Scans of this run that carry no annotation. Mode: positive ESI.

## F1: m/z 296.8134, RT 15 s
156.1019 <100>
142.1236 <94>
144.1028 <64>
196.8784 <18>
136.9321 <16>
138.0914 <15>
143.1262 <11>
212.8535 <10>
185.1279 <10>
98.9845 <9>
157.1057 <9>
166.0853 <8>
145.1036 <7>
155.0825 <7>
190.9640 <6>
254.9505 <6>
236.9423 <6>
141.0662 <5>

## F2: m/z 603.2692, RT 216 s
415.1643 <100>
263.0804 <67>
245.0693 <40>
227.0598 <22>
416.1683 <22>
264.0824 <6>
281.0931 <5>
433.1749 <5>
417.1686 <5>
246.0730 <3>
228.0623 <2>
419.1668 <2>
209.0495 <2>
415.0940 <2>
137.0606 <2>
265.0854 <1>
247.0768 <1>
446.1717 <1>

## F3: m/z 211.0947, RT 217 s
186.0911 <100>
157.0891 <19>
158.0976 <18>
185.0856 <12>
143.0722 <7>
131.0736 <6>
133.1033 <6>
109.0649 <5>
93.0708 <5>
105.0344 <4>
153.0699 <4>
144.0792 <4>
84.9598 <3>
92.0535 <3>

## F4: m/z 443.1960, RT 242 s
259.0864 <100>
277.0968 <94>
241.0750 <54>
223.0650 <14>
443.1956 <13>
260.0889 <13>
278.1003 <11>
242.0808 <7>
295.1079 <7>
203.0607 <3>
302.1959 <3>
167.0368 <3>
221.0688 <2>
185.0487 <2>
279.0979 <2>
261.0907 <2>
296.1075 <2>
239.0889 <2>

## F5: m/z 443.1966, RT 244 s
315.1333 <100>
277.0941 <51>
259.0853 <47>
302.1965 <19>
316.1355 <16>
241.0787 <15>
255.1112 <13>
426.2862 <11>
295.1108 <9>
140.0729 <8>
303.2010 <8>
225.1047 <8>
266.1754 <8>
440.2375 <7>
168.1046 <7>
237.1031 <7>
105.0709 <7>
153.0551 <7>

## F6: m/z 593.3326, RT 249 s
593.3305 <100>
468.2487 <96>
345.1805 <73>
470.2669 <48>
469.2513 <37>
344.1726 <32>
343.1665 <20>
471.2720 <15>
346.1824 <12>
452.2202 <9>
180.1021 <9>
261.1225 <9>
591.3221 <9>
421.2409 <7>
466.2324 <7>
166.0881 <6>
453.2226 <6>
298.1649 <6>

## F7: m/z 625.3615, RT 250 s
622.0281 <100>
623.0325 <26>
540.0059 <13>
468.2484 <9>
593.3339 <6>
477.9906 <5>
558.0145 <4>
455.9856 <4>
344.1747 <3>
469.2524 <3>
475.9932 <3>
594.3396 <3>
541.0088 <3>
393.9674 <2>
415.9725 <2>
331.9546 <2>
413.9762 <2>
478.9856 <1>

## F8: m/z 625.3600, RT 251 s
622.0289 <100>
623.0313 <24>
540.0067 <12>
468.2492 <9>
593.3344 <7>
477.9886 <5>
344.1735 <4>
558.0153 <4>
393.9722 <4>
475.9980 <3>
541.0111 <3>
455.9894 <3>
594.3383 <3>
415.9732 <2>
469.2566 <2>
413.9779 <2>
331.9544 <2>
351.9634 <2>

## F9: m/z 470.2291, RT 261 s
345.1451 <100>
346.1468 <20>
289.1544 <6>
288.1487 <5>
467.3208 <5>
317.1499 <4>
347.1504 <4>
327.1347 <4>
180.1032 <3>
121.1010 <3>
468.3249 <3>
158.1195 <3>
285.1314 <2>
251.1774 <2>
271.1114 <2>
138.0567 <2>
159.1158 <2>
272.1854 <2>

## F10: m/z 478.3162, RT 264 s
478.3166 <100>
306.2080 <31>
309.1613 <8>
244.1723 <7>
307.2108 <6>
123.0441 <6>
415.1548 <6>
251.1240 <5>
151.0761 <5>
253.0869 <5>
265.0950 <5>
277.1031 <5>
97.0687 <5>
321.1168 <5>
301.1163 <4>
241.0914 <4>
329.1817 <4>
152.0555 <4>

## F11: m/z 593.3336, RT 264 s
300.1827 <100>
299.1746 <60>
470.2659 <54>
593.3290 <52>
301.1879 <23>
469.2577 <22>
345.1799 <18>
424.2586 <14>
452.2161 <9>
471.2733 <8>
285.1581 <7>
208.0978 <6>
591.3176 <5>
344.1679 <5>
346.1819 <5>
323.1475 <5>
126.0925 <5>
180.1028 <4>

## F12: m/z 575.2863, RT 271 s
287.1393 <100>
148.0760 <80>
289.1549 <74>
140.0716 <73>
434.2092 <32>
435.2120 <31>
288.1433 <25>
122.0612 <18>
575.2878 <12>
392.1981 <10>
436.2200 <9>
149.0805 <8>
290.1560 <8>
141.0752 <8>
137.0608 <6>
241.1705 <6>
315.1299 <5>
393.2048 <5>

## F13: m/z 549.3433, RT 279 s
300.1832 <100>
299.1760 <52>
549.3425 <38>
425.2663 <30>
426.2717 <21>
301.1902 <20>
424.2590 <14>
547.2789 <7>
123.0433 <6>
547.3647 <5>
300.1256 <4>
427.2852 <4>
153.0855 <3>
199.1494 <3>
313.1198 <3>
195.1024 <3>
207.0984 <3>
373.1305 <3>

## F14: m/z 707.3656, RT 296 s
707.3613 <100>
582.2838 <29>
457.1990 <14>
583.2925 <13>
470.2619 <12>
439.1877 <11>
705.3708 <10>
595.3436 <10>
596.3553 <9>
351.1594 <7>
564.2889 <7>
331.0799 <6>
329.0723 <6>
283.1103 <6>
168.0967 <6>
484.1059 <6>
324.1426 <5>

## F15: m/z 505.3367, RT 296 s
505.3354 <100>
161.0974 <6>
404.2815 <5>
307.0523 <4>
345.2444 <3>
271.1729 <3>
139.0474 <3>
199.1529 <3>
137.0589 <3>
211.0998 <3>
105.0709 <3>
341.1323 <3>
175.1063 <3>
295.1207 <3>
389.2775 <3>
201.1289 <3>
175.1494 <3>
171.1194 <3>

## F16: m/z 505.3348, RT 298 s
505.3373 <100>
205.1225 <9>
163.1122 <6>
277.1415 <5>
171.1186 <5>
211.1461 <4>
503.2918 <4>
229.1353 <4>
300.1557 <4>
247.0394 <4>
123.0454 <4>
487.2351 <4>
259.1257 <4>
221.1282 <3>
159.1126 <3>
204.1393 <3>
298.1237 <3>

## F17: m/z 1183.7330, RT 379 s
1183.7321 <100>
932.5626 <5>
542.3207 <3>
543.3208 <3>
340.1914 <2>
933.5533 <2>
503.2485 <2>
804.4506 <2>
601.3773 <2>
84.0819 <2>

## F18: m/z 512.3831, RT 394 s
512.3842 <100>
477.2890 <10>
237.1079 <6>
295.1505 <6>
181.0845 <6>
267.1239 <5>
311.1414 <5>
123.0403 <5>
250.1797 <5>
327.2910 <4>
509.2299 <4>
137.0566 <4>
265.0980 <4>
123.0867 <4>
489.2807 <4>
125.0593 <4>
452.2107 <3>
221.1173 <3>

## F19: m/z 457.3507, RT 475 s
457.3492 <100>
123.0422 <20>
237.1119 <16>
181.0853 <16>
137.0583 <13>
193.0828 <10>
267.1248 <9>
164.0838 <9>
269.1372 <7>
197.0815 <7>
343.2186 <7>
329.1570 <6>
295.1472 <6>
211.0947 <6>
179.0681 <5>
136.0487 <4>
97.0669 <4>
123.0800 <4>

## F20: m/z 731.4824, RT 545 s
731.4791 <100>
504.3431 <14>
237.1094 <13>
618.3992 <9>
209.0797 <9>
713.4704 <8>
181.0845 <7>
311.1444 <6>
251.1253 <6>
123.0378 <6>
137.0524 <6>
295.1552 <6>
383.2040 <5>
369.1878 <5>
211.0962 <5>
223.0956 <5>
728.9979 <5>
341.1622 <4>

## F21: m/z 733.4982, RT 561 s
733.4971 <100>
506.3485 <11>
620.4117 <8>
237.1102 <7>
123.0425 <5>
715.4865 <5>
351.1831 <4>
197.0772 <3>
137.0591 <3>
179.0680 <3>
385.1843 <3>
252.8761 <3>
379.1728 <2>
507.3595 <2>
295.1515 <2>
255.1180 <2>
195.0992 <2>
397.1910 <2>

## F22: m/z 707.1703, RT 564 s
707.1689 <100>
123.0434 <10>
197.0769 <10>
137.0587 <9>
351.1776 <8>
237.1066 <7>
295.1490 <6>
311.1479 <5>
209.0813 <5>
179.0669 <5>
705.3591 <5>
323.1442 <5>
211.0966 <4>
265.1037 <4>
385.1846 <4>
381.1926 <4>
193.0822 <4>
329.1520 <3>

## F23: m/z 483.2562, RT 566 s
237.1092 <100>
123.0423 <65>
295.1499 <48>
195.0986 <40>
483.2571 <32>
235.1326 <30>
181.0833 <28>
251.1261 <28>
481.2479 <27>
279.1181 <26>
137.0571 <24>
179.0673 <22>
193.0851 <20>
121.0640 <19>
209.0806 <18>
221.1190 <17>
223.0944 <16>
253.1410 <16>

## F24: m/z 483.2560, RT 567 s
237.1110 <100>
181.0855 <48>
123.0426 <46>
295.1544 <45>
235.1311 <30>
137.0572 <29>
179.0694 <27>
193.0838 <26>
195.0996 <26>
209.0761 <25>
481.2538 <24>
353.1961 <23>
483.2555 <21>
223.0941 <18>
177.0882 <17>
197.0767 <17>
209.1178 <15>
165.0533 <15>

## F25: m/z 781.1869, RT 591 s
781.1881 <100>
123.0428 <13>
295.1517 <13>
237.1121 <10>
195.1010 <10>
197.0788 <10>
209.0765 <9>
253.1024 <8>
423.2096 <8>
255.1204 <8>
137.0571 <8>
211.0984 <7>
293.1366 <7>
353.1978 <6>
439.1950 <6>
121.0622 <6>
381.1950 <6>
226.9530 <6>

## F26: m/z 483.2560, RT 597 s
237.1092 <100>
295.1521 <69>
123.0425 <55>
181.0830 <40>
179.0674 <35>
193.0847 <32>
195.1002 <31>
483.2585 <31>
251.1274 <28>
235.1310 <23>
209.0803 <23>
223.0941 <20>
351.1754 <17>
481.2436 <17>
163.0729 <17>
293.1370 <16>
137.0568 <16>
481.2752 <16>

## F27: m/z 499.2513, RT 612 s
237.1099 <100>
123.0434 <74>
295.1542 <65>
181.0835 <59>
195.0988 <53>
137.0577 <43>
251.1270 <42>
309.1667 <40>
497.2727 <37>
179.0683 <29>
223.0950 <28>
163.0727 <26>
193.0839 <25>
235.1307 <24>
311.1470 <23>
197.0797 <23>
255.1238 <23>
177.0885 <22>

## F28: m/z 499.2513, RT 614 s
123.0422 <100>
237.1100 <92>
181.0831 <70>
195.0992 <60>
179.0690 <48>
295.1504 <45>
193.0853 <38>
251.1272 <37>
197.0787 <34>
137.0575 <32>
235.1301 <32>
369.1877 <31>
311.1458 <29>
499.2511 <26>
223.0960 <26>
90.9773 <26>
309.1651 <25>
177.0887 <25>

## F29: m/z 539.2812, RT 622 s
237.1100 <100>
295.1520 <70>
123.0427 <66>
195.0997 <55>
209.0803 <44>
251.1232 <43>
179.0686 <42>
181.0836 <42>
282.2802 <35>
293.1386 <33>
539.2822 <33>
351.1799 <28>
223.0963 <28>
267.1176 <24>
235.1322 <22>
537.2741 <22>
193.0851 <21>
325.1609 <20>

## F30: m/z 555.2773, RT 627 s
237.1107 <100>
123.0424 <74>
251.1255 <67>
181.0837 <59>
195.0993 <51>
295.1492 <50>
555.2773 <48>
553.2933 <42>
209.0783 <41>
179.0697 <40>
235.1304 <36>
137.0584 <36>
193.0824 <36>
311.1474 <34>
267.1221 <32>
197.0795 <32>
211.0926 <29>
223.0936 <28>

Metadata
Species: Ceratotherium simum simum
Mass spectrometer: maXis
Study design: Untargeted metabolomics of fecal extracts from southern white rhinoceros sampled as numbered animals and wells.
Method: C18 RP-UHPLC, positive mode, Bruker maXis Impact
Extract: methanol
Material: feces
Study: SD Zoo - TheWilds - Maxis
Keywords: Rhino, fecal
